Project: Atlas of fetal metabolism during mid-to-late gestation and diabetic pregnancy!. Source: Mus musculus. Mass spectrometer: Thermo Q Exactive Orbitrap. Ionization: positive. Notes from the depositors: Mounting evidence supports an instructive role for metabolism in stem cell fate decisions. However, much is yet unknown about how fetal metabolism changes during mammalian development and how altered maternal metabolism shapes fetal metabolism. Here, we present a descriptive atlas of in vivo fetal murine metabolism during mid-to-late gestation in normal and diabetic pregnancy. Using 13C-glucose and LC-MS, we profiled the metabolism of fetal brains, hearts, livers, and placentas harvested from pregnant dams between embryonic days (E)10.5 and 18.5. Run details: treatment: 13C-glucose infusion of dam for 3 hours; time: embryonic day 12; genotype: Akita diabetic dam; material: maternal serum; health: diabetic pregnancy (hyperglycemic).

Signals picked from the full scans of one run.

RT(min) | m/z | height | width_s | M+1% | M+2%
6.10 | 147.0435 | 1.2e5 | 29 | - | -
6.10 | 971.1422 | 9.4e4 | 42 | - | -
6.10 | 119.0488 | 7.8e4 | 26 | - | -
6.10 | 968.9158 | 7.6e4 | 29 | - | -
6.10 | 182.1075 | 7.6e4 | 26 | - | -
6.10 | 971.4776 | 7.0e4 | 42 | 111 | -
6.10 | 873.6281 | 5.5e4 | 29 | - | -
6.10 | 219.1330 | 5.4e4 | 35 | - | -
6.10 | 877.4364 | 5.4e4 | 35 | - | -
6.10 | 171.0160 | 5.2e4 | 29 | - | -
6.10 | 972.8137 | 5.1e4 | 42 | - | -
6.10 | 748.2267 | 4.4e4 | 29 | 43 | -
6.10 | 290.1585 | 4.2e4 | 22 | - | -
6.10 | 220.0362 | 3.8e4 | 26 | - | -
6.10 | 183.0776 | 3.7e4 | 26 | - | -
6.10 | 116.0480 | 3.5e4 | 25 | - | -
6.10 | 190.1431 | 3.3e4 | 29 | - | -
6.10 | 363.1539 | 3.2e4 | 16 | - | -
6.10 | 160.1176 | 2.7e4 | 26 | - | -
6.10 | 209.0679 | 2.7e4 | 61 | - | -
6.10 | 225.0860 | 2.3e4 | 16 | - | -
6.10 | 169.1217 | 2.3e4 | 76 | - | -
6.10 | 182.0975 | 1.8e4 | 19 | - | -
6.15 | 143.0810 | 2.4e5 | 29 | 7 | -
6.15 | 970.1414 | 1.5e5 | 45 | 231 | -
6.15 | 314.1333 | 1.4e5 | 19 | 13 | -
6.15 | 971.0311 | 1.4e5 | 35 | - | -
6.15 | 968.6930 | 1.4e5 | 35 | 29 | -
6.15 | 226.0441 | 1.2e5 | 29 | - | -
6.15 | 969.0300 | 1.0e5 | 19 | - | -
6.15 | 873.5284 | 9.6e4 | 25 | - | -
6.15 | 968.8064 | 8.8e4 | 42 | - | -
6.15 | 123.0438 | 8.7e4 | 29 | - | -
6.15 | 133.0446 | 6.0e4 | 26 | - | -
6.15 | 134.0574 | 5.8e4 | 32 | - | -
6.15 | 133.0656 | 5.5e4 | 26 | - | -
6.15 | 133.0563 | 4.2e4 | 29 | - | -
6.15 | 157.0967 | 3.6e4 | 58 | - | -
6.15 | 136.0707 | 3.2e4 | 22 | - | -
6.15 | 231.0620 | 3.1e4 | 23 | - | -
6.15 | 366.1292 | 2.8e4 | 19 | - | -
6.15 | 180.0683 | 2.6e4 | 22 | - | -
6.15 | 144.0648 | 2.4e4 | 16 | - | -
6.15 | 177.0241 | 2.4e4 | 16 | - | -
6.15 | 115.0831 | 1.9e4 | 19 | - | -
6.21 | 970.2528 | 2.7e5 | 45 | 42 | -
6.21 | 161.0915 | 2.3e5 | 26 | 17 | 8
6.21 | 204.0624 | 1.2e5 | 29 | - | -
6.21 | 393.1671 | 1.2e5 | 26 | 25 | -
6.21 | 279.0997 | 1.2e5 | 26 | - | -
6.21 | 254.1223 | 1.1e5 | 29 | - | -
6.21 | 182.0546 | 7.3e4 | 26 | - | -
6.21 | 182.0719 | 6.6e4 | 22 | - | -
6.21 | 182.1453 | 6.2e4 | 26 | - | -
6.21 | 133.1005 | 5.9e4 | 22 | - | -
6.21 | 175.0572 | 5.7e4 | 29 | - | -
6.21 | 877.0363 | 5.6e4 | 10 | - | -
6.21 | 797.2471 | 5.5e4 | 23 | 46 | -
6.21 | 875.3314 | 5.4e4 | 32 | - | -
6.21 | 133.0784 | 5.2e4 | 26 | - | -
6.21 | 873.2287 | 4.6e4 | 16 | 81 | 95
6.21 | 445.1630 | 4.5e4 | 42 | - | -
6.21 | 873.9279 | 4.4e4 | 35 | - | -
6.21 | 966.8050 | 4.1e4 | 16 | - | -
6.21 | 969.1432 | 4.1e4 | 32 | - | -
6.21 | 122.0666 | 2.9e4 | 16 | - | -
6.21 | 122.1168 | 2.5e4 | 16 | - | -
6.21 | 155.1061 | 2.1e4 | 110 | - | -
6.21 | 963.4698 | 1.6e4 | 35 | - | -
6.21 | 213.1590 | 1.5e4 | 19 | - | -
6.26 | 333.1674 | 2.8e5 | 23 | - | -
6.26 | 162.1045 | 2.3e5 | 19 | - | -
6.26 | 162.1664 | 2.2e5 | 29 | - | -
6.26 | 162.1189 | 2.1e5 | 20 | - | -
6.26 | 162.1179 | 1.1e5 | 26 | - | -
6.26 | 971.5891 | 8.5e4 | 23 | 95 | -
6.26 | 162.0839 | 8.1e4 | 13 | - | -
6.26 | 365.1724 | 7.8e4 | 19 | - | -
6.26 | 876.8367 | 6.9e4 | 39 | 72 | -
6.26 | 971.3661 | 5.6e4 | 42 | 94 | 54
6.26 | 160.1202 | 5.5e4 | 19 | - | -
6.26 | 968.2480 | 5.5e4 | 58 | - | -
6.26 | 232.1170 | 5.4e4 | 19 | - | -
6.26 | 160.1469 | 5.3e4 | 16 | - | -
6.26 | 160.1599 | 4.9e4 | 26 | - | -
6.26 | 873.3269 | 4.9e4 | 35 | 152 | -
6.26 | 217.1062 | 4.7e4 | 117 | - | -
6.26 | 364.0906 | 4.6e4 | 19 | - | -
6.26 | 871.6240 | 4.5e4 | 38 | - | -
6.26 | 169.1328 | 1.7e4 | 41 | - | -
6.31 | 162.0560 | 2.9e5 | 13 | - | -
6.31 | 162.1057 | 2.8e5 | 20 | - | -
6.31 | 160.1555 | 2.4e5 | 20 | - | -
6.31 | 160.0779 | 2.3e5 | 13 | - | -
6.31 | 160.1273 | 2.1e5 | 20 | 11 | 33
6.31 | 970.8084 | 2.0e5 | 45 | - | -
6.31 | 162.0874 | 2.0e5 | 19 | 10 | -
6.31 | 160.1259 | 1.7e5 | 23 | - | -
6.31 | 160.1087 | 1.5e5 | 16 | 10 | 72
6.31 | 876.6348 | 1.3e5 | 23 | - | -
